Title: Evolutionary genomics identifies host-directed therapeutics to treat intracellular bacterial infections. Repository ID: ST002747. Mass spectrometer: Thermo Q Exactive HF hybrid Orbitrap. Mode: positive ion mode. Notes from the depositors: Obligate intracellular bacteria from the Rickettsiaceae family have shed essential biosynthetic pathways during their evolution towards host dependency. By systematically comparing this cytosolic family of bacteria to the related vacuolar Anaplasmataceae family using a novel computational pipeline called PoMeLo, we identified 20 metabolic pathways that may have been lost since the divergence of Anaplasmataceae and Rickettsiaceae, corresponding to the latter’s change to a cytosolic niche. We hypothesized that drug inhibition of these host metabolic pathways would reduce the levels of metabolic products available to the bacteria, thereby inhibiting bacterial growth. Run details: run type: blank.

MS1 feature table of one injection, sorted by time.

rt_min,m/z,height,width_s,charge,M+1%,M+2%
1.08,192.138,4.2e5,269,-,-,-
1.08,208.154,4.0e5,3,-,-,-
1.08,243.159,3.9e5,4,-,-,-
1.08,225.148,3.2e5,6,-,-,-
1.08,614.484,3.1e5,2,-,-,-
1.08,145.133,3.1e5,2,-,-,-
1.08,197.166,2.8e5,2,-,-,-
1.08,278.248,2.4e5,3,-,-,-
1.08,273.243,2.4e5,4,-,-,-
1.08,271.190,2.3e5,4,-,-,-
1.08,165.091,2.3e5,13,-,-,-
1.08,455.345,2.0e5,3,-,-,-
1.08,274.201,2.0e5,5,-,-,-
1.08,390.212,1.9e5,4,-,-,-
1.08,341.268,1.8e5,2,-,-,-
1.08,506.380,1.8e5,2,-,-,-
1.08,438.270,1.7e5,3,-,-,-
1.08,174.185,1.7e5,2,-,-,-
1.08,233.211,1.6e5,3,-,-,-
1.08,172.153,1.2e5,19,-,-,-
1.08,329.195,1.1e5,6,-,-,-
1.08,300.253,9.5e4,2,-,-,-
1.09,404.219,1.0e6,2,-,-,-
1.09,266.160,6.8e5,3,-,-,-
1.09,332.207,5.1e5,3,-,-,-
1.09,201.112,4.2e5,2,-,-,-
1.09,322.186,4.1e5,5,-,-,-
1.09,584.397,3.2e5,2,-,-,-
1.09,183.138,3.1e5,3,-,-,-
1.09,634.452,2.6e5,2,-,-,-
1.09,600.468,2.4e5,2,-,-,-
1.09,251.127,2.4e5,6,-,-,-
1.09,238.093,2.2e5,2,-,-,-
1.09,346.222,2.0e5,6,-,-,-
1.09,315.180,1.8e5,3,-,-,-
1.09,454.265,1.5e5,3,-,-,-
1.09,285.169,1.4e5,7,-,-,-
1.09,390.248,1.3e5,3,-,-,-
1.09,213.160,1.2e5,7,-,-,-
1.09,99.055,1.2e5,3,-,-,-
1.09,173.117,1.2e5,10,-,-,-
1.09,388.342,1.1e5,2,-,-,-
1.09,150.128,1.1e5,3,-,-,-
1.09,217.143,8.6e4,3,-,-,-
1.10,173.165,3.6e5,2,-,-,-
1.10,239.164,3.3e5,5,-,-,-
1.10,245.138,2.8e5,2,-,-,-
1.10,181.122,2.6e5,7,-,-,-
1.10,247.154,2.6e5,3,-,-,-
1.10,477.358,2.2e5,2,-,-,-
1.10,304.192,2.2e5,2,-,-,-
1.10,760.463,1.8e5,2,-,-,-
1.10,165.127,1.8e5,6,-,-,-
1.10,220.133,1.7e5,2,-,-,-
1.10,314.232,1.6e5,2,-,-,-
1.10,235.154,1.6e5,5,-,-,-
1.10,216.159,1.6e5,3,-,-,-
1.10,374.217,1.3e5,9,-,-,-
1.10,147.117,1.1e5,3,-,-,-
1.10,137.132,1.1e5,4,-,-,-
1.10,124.039,1.1e5,16,-,-,-
1.10,366.248,8.8e4,3,-,-,-
1.11,211.133,1.0e6,9,-,-,-
1.11,262.165,7.7e5,3,-,-,-
1.11,372.347,7.3e5,2,-,-,-
1.11,142.123,7.1e5,2,-,-,-
1.11,229.143,7.0e5,3,-,-,-
1.11,169.086,5.3e5,5,-,-,-
1.11,227.128,5.3e5,2,-,-,-
1.11,334.186,4.3e5,5,-,-,-
1.11,282.191,2.8e5,4,-,-,-
1.11,265.164,2.2e5,3,-,-,-
1.11,269.138,2.0e5,5,-,-,-
1.11,131.070,1.9e5,5,-,-,-
1.11,231.121,1.7e5,3,-,-,-
1.11,658.510,1.6e5,3,-,-,-
1.11,259.227,1.5e5,4,-,-,-
1.11,350.181,1.4e5,6,-,-,-
1.11,287.221,1.4e5,6,-,-,-
1.11,378.249,1.2e5,8,-,-,-
1.11,340.284,1.2e5,3,-,-,-
1.11,434.274,1.1e5,3,-,-,-
1.11,402.248,9.5e4,3,-,-,-
1.11,172.097,7.4e4,3,-,-,-
1.11,362.181,6.8e4,6,-,-,-
1.11,219.195,6.5e5,3,1,14,-
1.11,213.185,5.7e5,3,-,-,-
1.11,237.148,2.7e5,3,-,-,-
1.11,499.372,2.2e5,3,2,58,-
1.11,678.478,1.9e5,2,-,-,-
1.11,179.064,1.9e5,3,-,-,-
1.11,181.116,1.9e5,3,-,-,-
1.11,320.170,1.8e5,4,-,-,-
1.11,201.185,1.6e5,3,-,-,-
1.11,644.493,1.5e5,2,-,-,-
1.11,255.195,1.2e5,8,-,-,-
1.11,77.305,1.1e5,2,-,-,-
1.11,388.232,9.1e4,6,-,-,-
1.11,81.562,7.6e4,2,-,-,-
1.12,62.795,7.3e5,3,-,-,-
1.12,255.206,5.6e5,2,-,-,-
1.12,246.170,5.5e5,4,-,-,-
1.12,538.458,3.5e5,2,1,40,-
1.12,196.178,2.9e5,12,-,-,-
1.12,612.374,2.5e5,2,-,-,-
1.12,232.154,2.3e5,5,-,-,-
1.12,174.149,2.2e5,3,-,-,-
1.12,202.144,1.3e5,5,-,-,-
1.12,197.167,1.2e5,6,-,-,-
1.12,72.044,1.1e5,14,-,-,-
1.12,85.065,1.0e5,4,-,-,-
1.13,85.320,9.1e5,2,-,-,-
1.13,241.143,7.9e5,3,-,-,-
1.13,471.379,5.9e5,2,1,31,-
1.13,227.164,5.9e5,4,-,-,-
1.13,323.269,5.9e5,2,-,-,-
1.13,62.796,5.1e5,3,-,-,-
1.13,276.144,4.7e5,3,-,-,-
1.13,235.148,4.4e5,2,-,-,-
1.13,242.175,4.3e5,2,-,-,-
1.13,273.167,4.0e5,3,-,-,-
1.13,215.127,4.0e5,6,-,-,-
1.13,289.164,4.0e5,3,-,-,-
1.13,399.333,3.5e5,2,-,-,-
1.13,175.133,3.2e5,3,-,-,-
1.13,233.175,2.8e5,3,-,-,-
1.13,276.180,2.8e5,5,-,-,-
1.13,85.569,2.6e5,2,-,-,-
1.13,804.488,2.6e5,2,-,-,-
1.13,139.075,2.6e5,11,-,-,-
1.13,198.149,2.6e5,3,-,-,-
1.13,223.133,2.5e5,4,-,-,-
1.13,291.180,2.4e5,2,-,-,-
1.13,521.384,2.3e5,2,-,-,-
1.13,262.201,2.1e5,2,-,-,-
1.13,296.207,1.9e5,3,-,-,-
1.13,296.243,1.8e5,2,-,-,-
1.13,507.319,1.7e5,2,-,-,-
1.13,212.136,1.5e5,5,-,-,-
1.13,296.170,1.4e5,2,-,-,-
1.13,313.238,1.4e5,4,-,-,-
1.13,448.337,1.3e5,2,-,-,-
1.13,210.149,1.3e5,6,-,-,-
1.13,259.154,1.2e5,6,-,-,-
1.13,396.223,1.2e5,7,-,-,-
1.13,466.265,1.1e5,5,-,-,-
1.13,286.201,7.0e4,3,-,-,-
1.13,362.254,6.9e4,4,-,-,-
1.13,372.241,4.1e5,2,-,-,-
1.13,169.134,4.1e5,2,-,-,-
1.13,722.504,2.4e5,2,-,-,-
1.13,604.405,1.8e5,2,-,-,-
1.13,329.157,1.8e5,3,-,-,-
1.13,292.284,1.7e5,2,-,-,-
1.13,188.128,1.4e5,10,-,-,-
1.13,420.259,1.4e5,3,-,-,-
1.13,257.211,1.3e5,4,-,-,-
1.13,252.144,1.1e5,4,-,-,-
1.13,330.170,7.7e4,7,-,-,-
1.14,196.118,4.8e5,2,-,-,-
1.14,89.060,3.1e5,4,-,-,-
1.14,243.196,2.8e5,4,-,-,-
1.14,848.515,2.4e5,3,1,50,-
1.14,179.091,2.4e5,2,-,-,-
1.14,590.390,1.6e5,2,-,-,-
1.14,232.191,1.5e5,2,-,-,-
1.14,286.238,1.3e5,3,-,-,-
1.14,370.280,1.2e5,2,-,-,-
1.14,264.181,1.1e5,7,-,-,-
1.14,352.233,1.1e5,2,-,-,-
1.14,124.112,1.0e5,2,-,-,-
1.14,175.112,6.4e4,5,-,-,-
1.15,245.211,1.2e6,3,1,17,-
1.15,237.133,8.6e5,2,-,-,-
1.15,109.101,8.3e5,4,-,-,-
1.15,529.332,6.1e5,2,2,75,-
1.15,155.107,5.5e5,5,-,-,-
1.15,152.128,5.4e5,3,-,-,-
1.15,444.299,5.2e5,2,-,-,-
1.15,461.363,5.0e5,2,2,57,-
1.15,338.217,3.7e5,3,-,-,-
1.15,656.400,3.1e5,2,-,-,-
1.15,87.044,2.3e5,3,-,-,-
1.15,243.123,2.0e5,6,-,-,-
1.15,352.321,1.7e5,7,-,-,-
1.15,470.349,1.7e5,3,-,-,-
1.15,332.170,1.5e5,10,-,-,-
1.15,187.126,1.4e5,20,-,-,-
1.15,275.149,1.3e5,6,-,-,-
1.15,143.070,1.3e5,2,-,-,-
1.15,283.154,1.2e5,6,-,-,-
1.15,205.180,1.1e5,3,-,-,-
1.15,538.539,1.0e5,16,-,-,-
1.16,240.144,1.0e6,3,-,-,-
1.16,196.155,6.2e5,2,-,-,-
1.16,223.118,5.7e5,2,-,-,-
1.16,447.347,3.0e5,2,2,53,-
1.16,455.287,2.7e5,2,2,55,-
1.16,188.164,2.4e5,3,-,-,-
1.16,766.530,1.7e5,2,-,-,-
1.16,364.342,1.5e5,2,-,-,-
1.16,576.374,1.1e5,2,-,-,-
1.16,187.133,9.9e4,2,-,-,-
1.16,298.186,3.0e5,3,-,-,-
1.16,295.190,2.7e5,3,-,-,-
1.16,228.159,1.8e5,4,-,-,-
1.16,330.227,1.5e5,2,-,-,-
1.16,681.483,1.1e5,9,-,-,-
1.16,122.071,9.6e4,2,-,-,-
1.16,295.115,7.8e4,2,-,-,-
1.17,551.345,7.7e5,3,2,71,-
1.17,292.175,5.9e5,5,-,-,-
1.17,119.142,4.2e5,3,-,-,-
1.17,700.427,3.1e5,2,-,-,-
1.17,248.113,3.1e5,2,-,-,-
1.17,151.032,2.9e5,3,-,-,-
1.17,179.107,2.0e5,8,-,-,-
1.17,238.165,1.6e5,3,-,-,-
1.18,223.154,1.1e6,2,-,-,-
1.18,240.180,8.9e5,2,-,-,-
1.18,340.196,6.6e5,2,1,13,-
1.18,295.211,4.9e5,3,-,-,-
1.18,312.238,4.7e5,3,-,-,-
1.18,197.117,2.8e5,10,-,-,-
1.18,231.195,2.3e5,4,-,-,-
1.18,136.076,2.3e5,3,-,-,-
1.18,306.191,2.3e5,4,-,-,-
1.18,322.186,2.0e5,3,-,-,-
1.18,257.138,1.9e5,4,-,-,-
1.18,354.212,1.9e5,3,-,-,-
1.18,274.129,1.6e5,2,-,-,-
1.18,64.016,1.2e5,9,-,-,-
1.18,145.097,1.2e5,7,-,-,-
1.18,185.092,1.1e5,15,-,-,-
1.18,294.227,9.2e4,3,-,-,-
1.18,131.118,8.5e4,5,-,-,-
1.18,220.170,6.5e4,3,-,-,-
1.18,103.087,6.4e4,4,-,-,-
1.18,573.358,1.1e6,2,2,71,-
1.18,234.097,8.6e5,20,1,10,-
1.18,304.175,8.1e5,4,1,18,-
1.18,336.311,6.8e5,2,1,28,-
1.18,437.374,6.3e5,2,1,29,-
1.18,141.091,4.3e5,11,-,-,-
1.18,185.154,3.5e5,3,-,-,-
1.18,241.179,3.3e5,4,-,-,-
1.18,319.284,3.2e5,2,-,-,-
1.18,390.285,3.1e5,2,1,27,-
1.18,337.205,2.9e5,4,-,-,-
1.18,229.180,2.7e5,3,-,-,-
1.18,421.223,2.6e5,2,-,-,-
1.18,299.233,2.5e5,2,-,-,-
1.18,147.121,2.0e5,3,-,-,-
1.18,373.258,1.9e5,2,-,-,-
1.18,235.190,1.8e5,4,-,-,-
1.18,408.223,1.5e5,6,-,-,-
1.18,224.114,1.4e5,4,-,-,-
1.18,301.164,1.3e5,8,-,-,-
1.18,448.254,1.3e5,5,-,-,-
1.18,436.254,1.2e5,7,-,-,-
1.18,196.184,1.2e5,12,-,-,-
1.18,433.332,1.1e5,3,-,-,-
1.18,157.122,1.0e5,3,-,-,-
1.18,390.248,8.5e4,2,-,-,-
1.18,140.107,7.9e4,7,-,-,-
1.18,97.076,6.7e4,5,-,-,-
1.19,204.123,5.7e5,3,-,-,-
1.19,158.118,5.6e5,6,-,-,-
1.19,191.164,5.1e5,2,-,-,-
1.19,488.325,4.0e5,2,-,-,-
1.19,744.453,3.4e5,2,-,-,-
1.19,382.243,3.0e5,3,-,-,-
1.19,187.096,2.8e5,3,-,-,-
1.19,179.110,1.3e5,4,-,-,-
1.19,174.132,1.2e5,3,-,-,-
1.19,270.206,1.0e5,2,-,-,-
1.19,111.044,1.0e5,7,-,-,-
1.19,181.086,7.9e4,5,-,-,-
1.19,172.170,7.0e4,2,-,-,-
1.19,88.051,6.9e4,6,-,-,-
1.20,328.197,1.1e6,2,-,-,-
1.20,243.207,3.1e5,3,-,-,-
1.20,125.060,2.4e5,6,-,-,-
1.20,254.196,2.3e5,3,-,-,-
1.20,175.133,2.1e5,2,-,-,-
1.20,236.149,2.0e5,2,-,-,-
1.20,225.112,1.6e5,6,-,-,-
1.20,287.149,1.4e5,4,-,-,-
1.20,423.358,1.4e5,2,-,-,-
1.20,255.159,1.3e5,4,-,-,-
1.20,304.212,1.1e5,5,-,-,-
1.20,196.220,1.1e5,11,-,-,-
1.20,150.128,8.9e4,4,-,-,-
1.20,394.207,7.1e4,2,-,-,-
1.20,85.065,6.8e4,6,-,-,-
1.20,235.133,6.8e4,7,-,-,-
1.20,595.372,9.0e5,2,2,91,-
1.20,458.322,8.6e5,2,2,55,-
1.20,117.091,7.1e5,2,-,-,-
1.20,352.197,5.4e5,3,-,-,-
1.20,144.138,5.1e5,3,-,-,-
1.20,284.207,4.9e5,2,-,-,-
1.20,788.479,3.9e5,2,-,-,-
1.20,214.144,3.6e5,4,-,-,-
1.20,260.149,3.6e5,3,-,-,-
1.20,448.337,3.3e5,2,-,-,-
1.20,280.191,3.0e5,2,-,-,-
1.20,441.330,2.7e5,2,-,-,-
1.20,298.201,1.5e5,2,-,-,-
1.20,196.155,1.4e5,3,-,-,-
1.20,262.128,1.3e5,4,-,-,-
1.20,246.134,1.3e5,8,-,-,-
1.20,288.144,1.0e5,7,-,-,-
1.20,229.107,8.3e4,4,-,-,-
1.20,412.254,7.3e4,2,-,-,-
1.20,663.454,6.9e4,9,-,-,-
1.20,454.264,6.7e4,2,-,-,-
1.21,617.385,7.3e5,2,2,66,-
1.21,215.164,4.9e5,3,-,-,-
1.21,362.254,4.1e5,2,-,-,-
1.21,345.227,3.2e5,2,-,-,-
1.21,135.117,2.3e5,3,-,-,-
1.21,470.350,2.0e5,2,-,-,-
1.21,285.169,1.9e5,2,-,-,-
1.21,103.075,1.3e5,8,-,-,-
1.21,327.217,1.1e5,3,-,-,-
1.22,154.097,1.2e6,3,-,-,-
1.22,165.112,4.8e5,2,-,-,-
1.22,398.238,4.8e5,3,1,22,-
1.22,380.337,4.0e5,2,-,-,-
1.22,409.342,3.3e5,2,-,-,-
1.22,350.217,3.2e5,4,-,-,-
1.22,125.071,2.6e5,4,-,-,-
1.22,182.139,2.2e5,2,-,-,-
1.22,77.039,2.1e5,6,-,-,-
1.22,425.771,1.6e5,2,-,-,-
1.22,200.173,1.0e5,4,-,-,-
1.22,223.054,8.9e4,12,-,-,-
1.22,123.055,8.1e4,12,-,-,-
1.22,278.196,7.3e4,4,-,-,-
1.22,315.180,6.5e4,4,-,-,-
1.23,254.160,8.6e5,3,-,-,-
1.23,480.335,8.4e5,2,2,54,-
1.23,372.223,5.6e5,2,1,22,-
1.23,160.133,4.4e5,2,-,-,-
1.23,143.107,3.3e5,3,-,-,-
1.23,249.170,3.2e5,3,-,-,-
1.23,532.351,3.1e5,2,-,-,-
1.23,832.505,2.7e5,2,1,47,-
1.23,222.053,2.4e5,2,-,-,-
1.23,266.196,2.2e5,3,-,-,-
1.23,348.238,1.6e5,2,-,-,-
1.23,368.279,1.5e5,2,-,-,-
1.23,190.107,1.1e5,2,-,-,-
1.23,293.196,7.6e4,3,-,-,-
1.23,256.191,7.2e4,3,-,-,-
1.23,371.316,6.6e4,8,-,-,-
1.23,283.190,6.4e4,3,-,-,-
1.23,272.222,9.3e5,2,-,-,-
1.23,639.398,4.3e5,3,2,92,-
1.23,254.211,2.9e5,2,-,-,-
1.23,201.160,1.8e5,2,-,-,-
1.23,492.363,1.6e5,2,-,-,-
1.23,146.118,1.1e5,2,-,-,-
1.23,395.327,1.0e5,2,-,-,-
1.23,420.223,8.2e4,3,-,-,-
1.23,239.164,6.7e4,3,-,-,-
1.24,348.201,4.9e5,3,-,-,-
1.24,354.264,2.1e5,2,-,-,-
1.24,224.149,1.6e5,3,-,-,-
1.24,364.196,1.5e5,3,-,-,-
1.24,207.123,1.3e5,3,-,-,-
1.24,199.097,1.1e5,9,-,-,-
1.24,130.123,1.0e5,3,-,-,-
1.24,294.155,9.3e4,2,-,-,-
1.24,331.175,8.9e4,3,-,-,-
1.25,502.348,9.4e5,2,2,60,-
1.25,334.222,7.8e5,2,-,-,-
1.25,202.180,6.4e5,2,-,-,-
1.25,281.196,6.0e5,3,-,-,-
1.25,298.222,5.2e5,3,-,-,-
1.25,317.196,5.0e5,2,-,-,-
1.25,424.363,5.0e5,2,-,-,-
1.25,416.249,4.2e5,3,-,-,-
1.25,196.161,3.7e5,7,-,-,-
1.25,298.186,3.0e5,2,-,-,-
1.25,166.086,2.8e5,6,-,-,-
1.25,576.377,2.7e5,2,-,-,-
1.25,151.075,2.2e5,4,-,-,-
1.25,485.356,2.1e5,2,-,-,-
1.25,362.217,2.0e5,4,-,-,-
1.25,394.243,1.8e5,6,-,-,-
1.25,299.185,1.7e5,3,-,-,-
1.25,259.190,1.5e5,6,-,-,-
1.25,344.243,1.2e5,2,-,-,-
1.25,184.170,1.1e5,3,-,-,-
1.25,259.154,1.1e5,5,-,-,-
1.25,294.191,1.0e5,5,-,-,-
1.25,237.196,9.4e4,12,-,-,-
1.25,344.226,9.2e4,4,-,-,-
